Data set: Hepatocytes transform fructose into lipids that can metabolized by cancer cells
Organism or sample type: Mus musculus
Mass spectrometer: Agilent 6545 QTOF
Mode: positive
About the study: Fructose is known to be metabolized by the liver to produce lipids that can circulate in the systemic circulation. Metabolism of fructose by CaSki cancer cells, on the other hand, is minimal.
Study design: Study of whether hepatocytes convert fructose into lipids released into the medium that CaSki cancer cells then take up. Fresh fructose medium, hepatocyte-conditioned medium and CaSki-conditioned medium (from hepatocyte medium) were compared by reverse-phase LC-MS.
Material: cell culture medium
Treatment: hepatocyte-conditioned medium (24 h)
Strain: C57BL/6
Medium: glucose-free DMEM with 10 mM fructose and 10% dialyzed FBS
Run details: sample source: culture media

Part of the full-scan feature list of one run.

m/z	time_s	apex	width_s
162.1	81	1.3e3	4
169.1	81	1.2e3	4
188.1	81	1.1e3	3
305.1	81	9.4e2	2
182.1	81	6.3e2	4
216.1	81	5.6e2	3
166.1	81	5.0e3	5
192.2	81	4.8e3	2
191.1	81	2.1e3	3
154.1	81	1.5e3	6
164.1	81	9.0e2	3
167.1	81	8.4e2	7
204.1	81	8.1e2	4
155.1	81	7.8e2	4
150.1	81	7.8e2	7
179.1	81	6.7e2	6
203.1	82	1.0e4	3
349.2	82	2.0e3	2
153.1	82	1.3e3	6
151.1	82	1.1e3	5
174.1	82	9.0e2	4
363.2	82	8.4e2	3
152.1	82	8.2e2	5
196.1	82	6.9e2	4
433.2	82	6.8e2	3
393.2	82	2.4e3	2
275.1	82	1.8e3	5
180.1	82	1.5e3	5
217.0	82	1.2e3	4
319.1	82	1.1e3	5
521.3	82	7.2e2	10
183.1	82	6.1e2	3
160.1	82	5.9e2	5
280.1	83	1.1e4	2
231.1	83	2.3e3	5
221.0	83	2.0e3	2
214.1	83	1.3e3	3
297.1	83	1.0e3	4
253.1	83	9.5e2	4
197.1	83	9.1e2	4
195.1	83	8.7e2	6
210.2	83	7.2e2	2
191.0	83	1.8e3	4
226.0	83	1.3e3	4
219.1	83	1.2e3	2
300.2	83	6.7e2	4
608.4	83	6.3e2	7
203.1	84	5.4e3	4
235.2	84	9.0e2	3
305.2	84	7.0e3	3
162.1	84	4.3e3	3
164.0	84	1.5e3	4
525.3	84	1.4e3	5
564.4	84	1.2e3	6
155.1	84	9.5e2	8
569.3	84	6.5e2	4
437.2	85	3.1e3	5
476.3	85	2.6e3	7
481.3	85	2.2e3	5
520.3	85	1.8e3	7
200.0	85	1.1e3	4
219.1	85	9.5e2	4
194.1	85	9.1e2	8
183.1	85	8.1e2	4
298.0	85	7.2e2	3
383.1	85	6.1e2	4
423.2	85	5.7e2	5
176.1	85	1.3e4	3
349.2	85	8.7e3	4
393.2	85	5.6e3	4
210.1	85	3.6e3	4
227.0	85	2.5e3	4
312.0	85	2.1e3	3
415.3	85	1.0e3	5
335.2	85	9.9e2	4
397.1	85	7.3e2	3
220.1	85	7.2e2	6
249.1	85	5.8e2	5
430.9	85	5.5e2	4
432.3	86	3.8e3	7
274.1	86	1.7e3	5
167.1	86	1.7e3	4
384.8	86	1.3e3	3
379.2	86	9.7e2	4
356.1	86	5.9e2	2
305.2	86	1.1e4	2
316.2	86	1.1e4	3
388.3	86	4.4e3	6
327.2	86	4.2e3	5
371.2	86	1.6e3	7
216.1	86	8.8e2	3
230.1	86	7.4e2	6
271.0	86	7.2e2	4
385.3	86	6.5e2	3
261.1	87	1.1e4	3
217.1	87	1.0e4	3
283.2	87	5.8e3	4
344.2	87	4.8e3	6
239.1	87	3.5e3	4
300.2	87	1.4e3	9
245.1	87	1.3e3	3
177.1	87	9.1e2	3
291.1	87	7.8e2	6
409.2	87	6.2e2	4
152.1	87	2.7e4	3
170.1	87	1.7e4	3
173.1	87	1.8e3	3
195.1	87	1.5e3	4
365.2	87	1.2e3	4
321.1	87	9.9e2	4
181.1	87	6.1e2	9
190.1	88	9.4e2	4
277.1	88	8.7e2	4
175.1	88	6.1e2	8
242.9	90	1.0e3	16
264.9	90	7.4e2	7
599.4	92	9.2e3	3
462.8	92	6.0e2	9
165.1	93	2.1e3	6
882.6	93	1.4e3	4
513.4	93	7.5e2	4
351.2	93	9.8e2	5
526.4	94	4.8e3	4
156.1	94	3.5e3	5
441.8	94	3.4e3	4
526.9	94	3.0e3	4
442.3	94	1.8e3	4
215.1	94	1.2e3	4
440.9	94	1.1e3	15
351.6	94	8.6e2	4
405.1	94	1.3e3	4
215.1	95	1.3e3	3
389.1	95	1.1e3	5
616.8	96	7.5e2	20
468.3	96	6.0e2	6
220.0	96	9.6e2	5
454.2	96	8.2e2	5
309.1	96	7.0e2	6
203.1	96	6.7e2	6
367.1	97	6.3e4	5
335.1	97	8.7e3	5
430.2	97	2.8e3	8
160.0	97	5.8e3	5
217.1	97	1.7e3	5
257.1	97	5.7e2	8
208.1	98	8.9e2	5
349.1	98	6.0e2	4
273.2	99	1.2e3	7
296.2	100	8.5e2	6
211.1	101	5.5e2	10
192.1	102	2.7e3	8
792.8	102	7.1e2	25
220.1	102	9.8e2	4
309.2	103	1.6e3	5
331.2	104	1.7e3	6
334.3	104	8.4e2	5
198.2	104	7.3e2	5
266.2	105	9.6e2	5
226.2	105	2.5e3	5
171.1	107	9.1e2	2
184.2	107	8.7e2	5
389.3	108	1.4e3	7
384.3	108	2.0e3	6
367.3	108	1.7e3	6
451.2	108	8.1e2	8
449.1	108	5.7e2	6
171.1	109	1.0e3	3
278.2	109	1.3e3	7
583.4	110	1.7e3	8
583.9	111	1.2e3	9
228.2	111	1.4e3	9
175.1	112	6.1e2	8
250.1	112	5.9e2	14
748.8	113	1.3e3	29
713.4	113	8.6e2	4
193.1	113	8.2e2	11
443.3	113	7.4e2	6
368.3	113	6.6e2	7
442.3	115	2.6e3	7
460.3	116	4.7e3	3
246.2	116	5.5e2	4
446.3	116	1.1e3	10
203.1	116	6.0e2	7
185.1	117	5.8e2	6
488.3	117	1.4e4	8
370.2	117	2.1e3	7
387.2	118	7.4e5	7
404.2	118	1.2e5	7
474.3	118	9.5e4	8
267.1	118	7.8e4	7
431.2	118	2.4e4	8
460.3	118	4.7e3	4
249.1	118	3.1e3	7
409.2	118	1.5e4	7
790.4	118	1.2e4	6
425.1	118	9.3e3	8
795.3	118	1.9e3	5
263.1	118	1.6e3	7
503.3	118	1.4e3	7
265.1	118	1.3e3	8
